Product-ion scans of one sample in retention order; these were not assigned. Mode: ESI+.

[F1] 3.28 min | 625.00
84.960|7%;91.055|6%;112.112|10%;114.091|9%;115.055|6%;141.066|18%;
149.024|10%;166.086|5%;169.077|8%;201.047|7%;204.981|15%;215.055|5%;
266.184|13%;278.086|7%;279.093|10%;285.095|6%;295.164|6%;348.164|8%;
349.180|7%;357.019|13%;359.132|6%;363.163|23%;364.172|5%;366.236|11%;
367.184|9%;377.143|6%;380.216|17%;385.973|13%;389.178|37%;390.180|8%;
392.215|12%;393.247|100%;394.249|22%;410.226|5%;437.236|5%;495.242|6%

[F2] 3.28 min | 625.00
84.960|4%;91.055|3%;112.112|6%;114.092|6%;115.054|4%;121.037|3%;
139.050|3%;141.066|8%;149.024|6%;166.087|4%;169.076|4%;201.047|5%;
204.981|9%;255.085|3%;266.184|5%;278.087|4%;279.094|6%;285.095|4%;
348.164|7%;349.181|6%;357.020|9%;363.163|17%;364.168|3%;366.237|7%;
367.185|7%;377.144|4%;380.215|7%;385.973|8%;389.177|20%;390.182|4%;
392.214|6%;393.247|100%;394.249|22%;403.158|4%;409.215|5%;410.224|3%

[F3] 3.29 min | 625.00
84.960|3%;112.112|5%;114.092|4%;115.054|3%;141.066|4%;149.023|5%;
166.087|4%;169.075|3%;201.047|4%;204.981|7%;210.149|3%;255.084|3%;
266.184|3%;279.093|5%;285.095|3%;305.157|3%;348.163|8%;349.180|8%;
357.019|7%;363.163|17%;366.236|5%;367.184|5%;380.214|4%;385.972|7%;
389.178|16%;390.181|3%;392.212|4%;393.247|100%;394.249|21%;409.216|4%;
410.225|4%;495.241|3%

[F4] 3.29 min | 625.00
84.960|4%;112.113|5%;114.092|5%;115.055|3%;139.050|3%;149.023|6%;
166.086|6%;201.047|4%;204.981|9%;210.149|3%;255.085|5%;279.094|4%;
282.132|3%;285.095|3%;305.157|4%;348.163|11%;349.181|12%;357.020|9%;
363.163|22%;364.167|4%;366.236|4%;367.185|7%;377.143|3%;380.213|4%;
385.972|7%;389.178|23%;390.183|5%;392.215|5%;393.247|100%;394.249|21%;
409.213|5%;410.226|4%;495.241|4%;605.150|3%

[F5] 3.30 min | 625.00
84.960|7%;91.054|4%;112.112|8%;114.092|8%;115.054|4%;120.082|4%;
139.049|5%;149.024|9%;166.087|7%;201.048|7%;204.981|13%;224.093|4%;
255.085|9%;279.094|8%;282.131|5%;305.157|7%;348.163|15%;349.183|27%;
350.188|5%;357.019|11%;363.163|36%;364.169|7%;366.235|5%;367.184|11%;
377.143|6%;385.972|12%;389.178|40%;390.182|7%;392.216|8%;393.247|100%;
394.248|23%;410.226|6%;411.165|5%;495.149|6%;495.241|6%;605.148|6%

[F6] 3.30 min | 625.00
84.960|12%;91.054|8%;111.045|9%;112.113|13%;114.092|15%;120.082|8%;
139.050|8%;149.024|15%;166.086|12%;201.047|14%;204.982|19%;255.084|18%;
279.094|13%;282.132|13%;305.157|13%;348.165|18%;349.183|69%;350.188|12%;
357.019|19%;363.163|70%;364.168|11%;367.185|22%;377.145|9%;380.216|7%;
385.973|21%;389.179|70%;390.182|13%;392.216|14%;393.247|100%;394.245|24%;
410.224|11%;495.148|16%;495.243|10%;596.292|7%;603.311|15%;605.150|11%

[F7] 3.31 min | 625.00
84.960|11%;91.055|8%;111.045|10%;112.113|15%;114.092|16%;121.035|13%;
139.049|9%;149.024|16%;166.087|9%;201.047|10%;204.981|19%;255.085|23%;
279.095|14%;282.132|14%;305.157|14%;348.165|10%;349.183|100%;350.187|16%;
357.019|20%;363.163|75%;364.167|12%;366.237|9%;367.185|25%;377.143|8%;
380.214|9%;385.972|19%;389.179|60%;390.181|12%;392.216|17%;393.245|46%;
394.240|18%;410.225|11%;495.150|20%;495.242|10%;603.310|20%;605.149|18%

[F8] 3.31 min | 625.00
84.960|7%;111.045|9%;112.113|11%;114.092|14%;121.031|11%;139.050|6%;
149.024|13%;166.086|6%;201.048|8%;204.981|18%;255.084|18%;279.094|9%;
282.132|14%;305.158|10%;349.184|100%;350.187|16%;357.019|19%;363.163|58%;
364.168|10%;365.164|7%;366.236|8%;367.185|18%;380.213|7%;385.973|16%;
389.179|34%;390.182|7%;392.217|14%;393.245|14%;394.235|9%;410.226|8%;
411.213|6%;495.150|11%;495.244|9%;603.312|15%;605.148|27%;606.152|7%

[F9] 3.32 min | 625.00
84.960|6%;91.055|5%;111.045|8%;112.113|9%;114.091|10%;121.032|10%;
139.050|6%;149.024|10%;201.047|7%;204.981|17%;255.085|15%;279.095|7%;
282.132|14%;305.157|9%;349.184|100%;350.187|16%;357.019|16%;363.163|47%;
364.168|7%;365.160|6%;366.237|7%;367.184|14%;377.143|5%;379.185|5%;
380.216|5%;385.973|15%;389.178|19%;392.215|11%;394.230|7%;410.225|5%;
465.267|5%;495.150|6%;495.242|7%;603.311|9%;605.148|36%;606.152|9%

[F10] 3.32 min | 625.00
84.960|4%;91.054|4%;111.045|6%;112.112|7%;114.092|9%;121.032|8%;
139.050|5%;149.024|8%;201.047|5%;204.981|15%;255.085|13%;257.099|4%;
279.094|6%;282.132|12%;305.157|7%;349.184|100%;350.187|16%;357.020|15%;
363.163|40%;364.167|7%;365.159|6%;366.236|4%;367.183|11%;377.142|5%;
379.186|5%;380.213|4%;385.973|14%;389.178|10%;392.215|9%;394.230|5%;
410.226|4%;465.271|4%;495.246|5%;596.292|4%;605.148|34%;606.153|10%

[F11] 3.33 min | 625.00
84.960|3%;111.045|5%;112.112|5%;114.092|7%;121.035|8%;139.050|6%;
149.024|7%;201.047|4%;204.981|13%;255.085|11%;257.099|3%;279.093|4%;
282.132|11%;305.158|5%;349.184|100%;350.187|16%;351.190|3%;357.019|12%;
363.163|38%;364.168|7%;365.158|5%;367.184|10%;379.184|4%;380.212|3%;
385.972|11%;389.178|5%;392.215|10%;394.230|4%;410.226|3%;465.269|4%;
495.242|4%;508.144|4%;596.291|4%;605.148|21%;606.153|5%

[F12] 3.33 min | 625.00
111.045|4%;112.113|4%;114.092|6%;121.037|6%;139.050|5%;149.024|6%;
204.981|10%;255.085|9%;279.094|3%;282.132|8%;305.157|4%;349.184|100%;
350.187|16%;351.190|3%;357.019|9%;363.163|31%;364.167|5%;365.159|5%;
367.184|11%;385.972|9%;389.178|3%;392.215|10%;394.231|4%;465.269|4%;
495.243|3%;605.149|9%

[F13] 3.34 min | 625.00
111.045|3%;112.113|3%;114.092|5%;121.036|4%;139.050|4%;149.024|4%;
204.981|6%;255.084|7%;282.132|5%;305.157|3%;349.184|100%;350.187|15%;
357.019|6%;363.163|24%;364.168|4%;365.158|4%;367.184|11%;385.972|5%;
392.215|8%;394.232|3%;465.268|4%

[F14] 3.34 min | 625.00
111.045|3%;114.092|4%;204.981|3%;255.085|7%;282.132|4%;349.184|100%;
349.373|3%;350.187|15%;357.019|3%;363.163|17%;365.159|4%;367.184|9%;
385.973|4%;392.215|5%;465.269|3%

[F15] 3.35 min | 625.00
114.092|3%;255.084|6%;349.184|100%;349.373|3%;350.188|15%;363.163|12%;
365.158|4%;367.185|5%;389.178|3%;392.214|3%

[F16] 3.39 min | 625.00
114.092|4%;255.084|4%;305.158|4%;349.184|100%;349.373|4%;350.188|16%;
363.163|14%;365.158|4%;394.232|3%

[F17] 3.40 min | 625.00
114.092|4%;255.085|4%;305.158|5%;349.184|100%;349.373|4%;350.187|17%;
363.163|16%;365.159|4%

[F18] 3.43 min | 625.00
87.044|4%;111.044|3%;112.112|5%;114.092|3%;255.084|9%;349.184|100%;
350.187|14%;365.157|3%;392.212|3%;394.231|14%;433.204|4%;619.164|11%

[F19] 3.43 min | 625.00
84.960|6%;87.044|6%;99.008|4%;111.045|5%;112.112|10%;114.092|8%;
115.054|4%;120.081|4%;133.087|3%;157.050|4%;201.047|5%;213.009|4%;
218.155|4%;245.137|5%;249.197|4%;255.085|18%;275.147|7%;279.094|5%;
295.164|4%;303.142|6%;349.184|100%;350.187|15%;351.189|3%;365.158|4%;
392.214|7%;394.232|36%;395.234|6%;433.204|10%;479.284|4%;495.244|3%;
506.331|8%;523.312|5%;539.270|4%;596.293|7%;619.164|21%;620.169|6%

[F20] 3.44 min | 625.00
84.960|14%;91.054|9%;95.086|9%;111.045|8%;112.112|21%;114.092|19%;
115.054|8%;120.081|11%;191.082|14%;201.047|15%;218.154|11%;245.136|9%;
249.197|15%;255.084|24%;275.146|18%;279.092|16%;295.164|12%;303.142|12%;
317.120|8%;347.122|11%;349.184|38%;392.215|21%;394.231|100%;395.235|19%;
407.263|9%;433.203|36%;434.209|8%;479.283|11%;495.242|8%;506.331|19%;
522.325|8%;523.313|13%;539.268|10%;578.283|15%;596.292|24%;619.164|19%

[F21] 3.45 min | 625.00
77.040|8%;84.960|14%;91.055|9%;95.086|10%;111.045|10%;112.112|19%;
114.092|20%;120.081|11%;191.082|18%;201.047|13%;218.154|11%;249.197|15%;
255.085|21%;275.147|17%;279.094|18%;287.110|7%;295.163|9%;303.142|9%;
347.123|18%;349.185|18%;392.214|27%;393.217|9%;394.231|100%;395.234|19%;
407.263|9%;433.203|40%;434.211|7%;479.284|14%;506.331|21%;523.313|11%;
539.271|9%;560.270|8%;578.281|14%;596.292|26%;597.292|8%;619.162|8%

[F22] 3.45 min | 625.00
77.039|7%;84.960|12%;91.055|8%;95.087|10%;111.045|8%;112.113|16%;
114.092|16%;120.081|11%;191.082|16%;201.047|13%;218.154|9%;249.197|17%;
255.085|18%;266.184|7%;275.147|15%;279.095|15%;287.111|12%;295.165|8%;
347.123|15%;349.184|11%;392.213|33%;393.217|7%;394.232|100%;395.234|18%;
407.262|9%;433.204|38%;434.211|9%;465.268|8%;479.284|12%;506.332|18%;
523.313|9%;539.268|9%;560.271|8%;578.280|15%;596.292|26%;597.295|7%

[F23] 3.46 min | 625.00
84.960|12%;91.055|7%;95.086|10%;103.055|8%;111.045|8%;112.112|14%;
114.092|15%;120.081|10%;191.081|13%;201.047|12%;218.155|9%;249.197|18%;
255.084|16%;266.184|7%;275.147|14%;279.094|12%;287.111|17%;303.143|7%;
347.122|12%;349.185|9%;392.214|42%;393.215|11%;394.231|100%;395.234|19%;
407.264|10%;433.205|43%;434.211|9%;465.269|12%;479.284|13%;506.333|18%;
523.312|8%;539.268|9%;560.272|9%;578.281|16%;596.292|28%;597.294|8%

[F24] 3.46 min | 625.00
77.039|7%;84.960|10%;91.055|7%;95.086|9%;103.055|8%;111.045|7%;
112.112|13%;114.092|14%;120.080|7%;191.083|8%;201.048|12%;218.154|8%;
249.196|18%;255.085|12%;275.146|11%;279.095|14%;287.111|23%;303.142|7%;
347.123|7%;349.185|6%;392.213|48%;393.216|10%;394.231|100%;395.234|18%;
407.263|9%;433.204|44%;434.211|10%;465.269|14%;479.284|12%;506.332|16%;
523.310|8%;539.267|8%;560.271|8%;578.281|15%;596.292|29%;597.294|8%

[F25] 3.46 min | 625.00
77.039|7%;84.960|11%;91.054|7%;95.086|9%;103.055|8%;111.044|6%;
112.112|11%;114.091|14%;115.055|5%;120.081|9%;201.047|11%;218.155|9%;
249.196|17%;255.084|13%;266.183|6%;275.147|17%;279.094|11%;287.111|32%;
303.141|5%;392.213|40%;393.217|8%;394.231|100%;395.235|20%;407.189|7%;
407.263|8%;433.204|45%;434.209|10%;465.269|14%;479.284|12%;506.332|18%;
523.314|7%;539.268|8%;560.270|8%;578.281|15%;596.292|27%;597.295|8%

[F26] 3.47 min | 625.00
77.039|6%;84.960|10%;91.055|7%;95.086|8%;103.054|6%;112.113|9%;
114.092|12%;120.081|7%;167.117|5%;201.048|8%;218.154|10%;225.196|5%;
249.197|18%;255.085|10%;266.183|6%;275.146|18%;279.095|10%;287.111|40%;
303.142|6%;392.211|30%;393.215|7%;394.231|100%;395.235|18%;407.190|6%;
407.263|7%;433.205|44%;434.210|9%;465.268|10%;479.285|13%;506.332|19%;
523.311|7%;539.267|8%;560.272|8%;578.280|14%;596.292|24%;597.292|7%

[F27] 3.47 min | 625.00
77.039|6%;84.960|10%;95.086|7%;103.055|6%;111.046|6%;112.112|10%;
114.092|13%;120.081|7%;201.047|8%;218.154|12%;225.196|6%;229.069|6%;
249.197|19%;255.085|9%;275.147|24%;279.095|9%;287.111|50%;288.115|6%;
303.141|6%;319.172|7%;392.208|20%;394.231|100%;395.235|19%;407.189|8%;
407.263|7%;433.204|47%;434.211|9%;465.270|6%;479.284|15%;506.332|19%;
523.309|7%;539.269|8%;560.271|7%;578.282|12%;596.292|24%;597.292|6%

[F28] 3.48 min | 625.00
77.039|6%;84.960|9%;95.086|7%;111.045|6%;112.112|9%;113.023|6%;
114.092|13%;120.081|7%;184.074|6%;201.047|9%;218.154|11%;225.197|7%;
229.070|9%;249.197|20%;255.084|9%;275.147|22%;279.094|9%;287.111|61%;
288.115|8%;303.141|7%;319.173|8%;392.186|6%;392.213|10%;394.231|100%;
395.235|19%;407.189|10%;407.261|7%;433.204|48%;434.208|10%;479.284|18%;
506.332|20%;523.312|7%;539.268|8%;578.281|11%;596.291|21%;597.294|6%

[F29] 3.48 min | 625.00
77.039|6%;84.960|10%;95.086|6%;103.055|6%;111.045|6%;112.112|8%;
113.024|7%;114.092|13%;120.081|6%;167.118|6%;184.074|8%;201.047|8%;
218.154|11%;225.197|6%;229.069|8%;249.197|21%;255.084|9%;275.147|16%;
279.094|8%;287.111|65%;288.115|7%;303.142|7%;319.173|9%;392.188|6%;
394.231|100%;395.234|20%;407.189|9%;407.263|7%;433.205|50%;434.210|11%;
479.284|24%;506.332|19%;523.312|7%;539.268|8%;578.282|10%;596.292|17%

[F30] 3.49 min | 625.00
84.960|7%;91.055|5%;95.086|5%;112.113|8%;113.024|8%;114.092|12%;
120.082|6%;184.074|9%;201.047|7%;218.154|6%;225.197|5%;229.070|8%;
249.197|18%;255.084|8%;266.183|6%;275.147|7%;279.095|7%;287.111|61%;
288.114|7%;303.143|7%;319.173|9%;392.191|7%;394.232|100%;395.235|19%;
407.189|9%;407.263|6%;433.205|47%;434.210|9%;479.284|23%;480.285|5%;
506.332|15%;508.143|5%;523.310|6%;539.270|7%;578.281|6%;596.293|11%

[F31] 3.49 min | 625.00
77.039|4%;84.960|6%;103.054|4%;111.045|4%;112.113|5%;113.024|6%;
114.092|12%;120.082|6%;151.123|5%;167.118|4%;184.074|7%;201.047|5%;
225.197|4%;229.069|8%;249.197|18%;255.084|6%;266.185|8%;279.094|6%;
287.111|54%;288.115|7%;303.142|6%;319.173|8%;392.191|6%;394.232|100%;
395.234|19%;407.190|8%;407.264|5%;410.201|4%;433.205|42%;434.209|8%;
479.285|17%;506.332|12%;508.144|4%;523.311|6%;539.268|5%;596.292|6%

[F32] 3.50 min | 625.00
77.039|3%;84.960|5%;95.087|4%;103.054|4%;112.112|4%;113.024|5%;
114.091|10%;120.082|5%;151.124|4%;167.119|4%;184.075|5%;201.047|4%;
225.197|4%;227.176|4%;229.069|7%;249.197|17%;255.084|5%;266.185|8%;
279.094|4%;287.111|44%;288.114|5%;303.142|5%;319.173|7%;392.190|5%;
394.232|100%;395.235|19%;407.190|7%;407.262|4%;433.205|34%;434.210|6%;
479.284|11%;506.332|11%;523.310|4%;533.151|4%;539.267|5%;596.293|4%

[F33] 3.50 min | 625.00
77.039|4%;84.960|4%;95.086|6%;103.055|4%;112.113|4%;113.024|5%;
114.092|10%;120.081|4%;151.123|4%;167.118|4%;184.075|4%;201.046|4%;
215.129|3%;225.197|4%;227.176|4%;229.069|7%;249.197|17%;266.184|8%;
279.093|4%;287.111|44%;288.115|5%;303.142|5%;319.174|6%;392.191|5%;
394.232|100%;395.235|19%;407.190|8%;407.264|4%;410.201|4%;433.205|33%;
434.209|6%;479.284|8%;506.332|11%;523.310|4%;533.149|4%;539.268|4%

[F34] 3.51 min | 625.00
77.039|5%;84.960|5%;95.086|8%;103.055|6%;112.112|5%;113.024|6%;
114.092|11%;120.081|4%;151.123|5%;167.118|5%;201.047|4%;225.196|4%;
229.069|9%;249.197|19%;255.084|4%;266.184|7%;279.094|5%;287.111|50%;
288.114|6%;303.142|4%;319.172|7%;392.193|6%;394.232|100%;395.235|19%;
403.157|4%;407.189|10%;407.262|6%;409.190|4%;410.204|4%;433.205|41%;
434.208|7%;479.283|9%;506.331|12%;508.144|5%;523.312|4%;539.268|5%

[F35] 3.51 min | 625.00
77.039|6%;84.960|7%;91.055|5%;95.086|12%;103.054|7%;112.112|6%;
113.024|7%;114.092|11%;120.082|5%;149.024|4%;167.118|6%;201.047|6%;
225.197|5%;229.069|10%;249.197|21%;255.083|5%;266.184|6%;279.095|6%;
287.111|62%;288.114|7%;289.164|5%;319.173|11%;392.190|7%;394.232|100%;
395.234|19%;403.158|5%;407.190|14%;407.263|10%;433.205|49%;434.209|9%;
479.285|12%;506.332|16%;508.144|7%;523.312|5%;539.175|5%;539.269|6%

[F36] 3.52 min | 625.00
77.039|6%;84.960|7%;91.055|6%;95.086|13%;103.055|9%;112.113|7%;
113.024|8%;114.092|13%;120.081|5%;167.118|6%;201.047|6%;225.197|6%;
229.069|13%;249.197|25%;255.084|5%;279.095|7%;287.111|71%;288.114|8%;
289.163|6%;319.173|15%;392.189|8%;394.231|100%;395.235|19%;407.190|18%;
407.264|14%;409.188|5%;421.171|5%;433.205|51%;434.209|10%;437.236|5%;
479.283|11%;506.331|18%;508.143|7%;523.310|5%;539.176|8%;539.269|7%

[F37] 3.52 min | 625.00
77.039|6%;84.960|7%;91.055|6%;95.086|11%;103.055|7%;112.112|7%;
113.024|10%;114.092|14%;167.119|8%;201.047|8%;225.198|7%;229.069|17%;
249.197|27%;255.085|6%;279.095|7%;287.111|83%;288.115|10%;289.163|6%;
303.142|6%;319.173|17%;348.190|6%;392.191|10%;394.232|100%;395.235|19%;
407.189|21%;407.263|16%;409.186|6%;433.205|50%;434.208|9%;437.237|5%;
479.284|9%;506.332|21%;508.144|7%;523.309|5%;539.175|9%;539.269|9%

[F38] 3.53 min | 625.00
77.039|6%;84.960|8%;91.055|7%;95.086|7%;112.113|9%;113.023|11%;
114.092|14%;167.118|8%;201.047|7%;225.197|7%;229.070|20%;249.196|27%;
279.096|9%;287.111|95%;288.114|11%;289.163|6%;303.141|6%;319.174|17%;
348.189|8%;392.190|9%;393.204|6%;394.231|100%;395.234|18%;407.189|24%;
407.263|12%;408.196|6%;409.187|6%;421.170|5%;433.205|51%;434.208|9%;
447.183|5%;479.284|8%;506.331|23%;523.311|6%;539.177|6%;539.269|8%

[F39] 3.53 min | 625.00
77.039|4%;84.960|7%;91.055|5%;112.113|8%;113.024|13%;114.092|12%;
115.055|5%;151.123|4%;167.119|8%;201.047|8%;215.127|5%;225.197|6%;
229.070|20%;249.197|27%;279.093|8%;287.111|100%;288.114|12%;289.164|6%;
303.141|6%;319.173|13%;348.190|8%;349.186|4%;392.192|10%;393.205|7%;
394.232|88%;395.234|16%;407.190|26%;407.263|8%;408.197|5%;409.189|6%;
433.205|51%;434.207|10%;447.184|5%;506.332|21%;507.335|4%;539.268|8%

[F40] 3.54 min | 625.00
69.045|4%;84.960|6%;91.055|4%;112.113|7%;113.024|13%;114.092|10%;
151.123|4%;167.118|7%;201.047|5%;215.128|5%;225.198|6%;229.069|19%;
249.197|28%;279.093|6%;287.111|100%;288.114|12%;289.163|7%;303.142|7%;
319.173|13%;348.189|6%;349.185|4%;392.190|11%;393.205|10%;394.231|80%;
395.235|15%;407.190|27%;407.263|6%;408.195|5%;409.187|5%;421.170|4%;
433.205|58%;434.208|11%;447.186|5%;506.331|20%;507.335|4%;539.268|7%

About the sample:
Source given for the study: cover crops
Preparation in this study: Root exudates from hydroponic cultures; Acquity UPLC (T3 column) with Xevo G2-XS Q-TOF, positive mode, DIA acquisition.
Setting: hydroponic
Method: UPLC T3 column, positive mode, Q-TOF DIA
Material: root exudate
Project: CoverCrop RootExudates LCMS/MS DIA
Keywords: cover crops, root exudates
Accession: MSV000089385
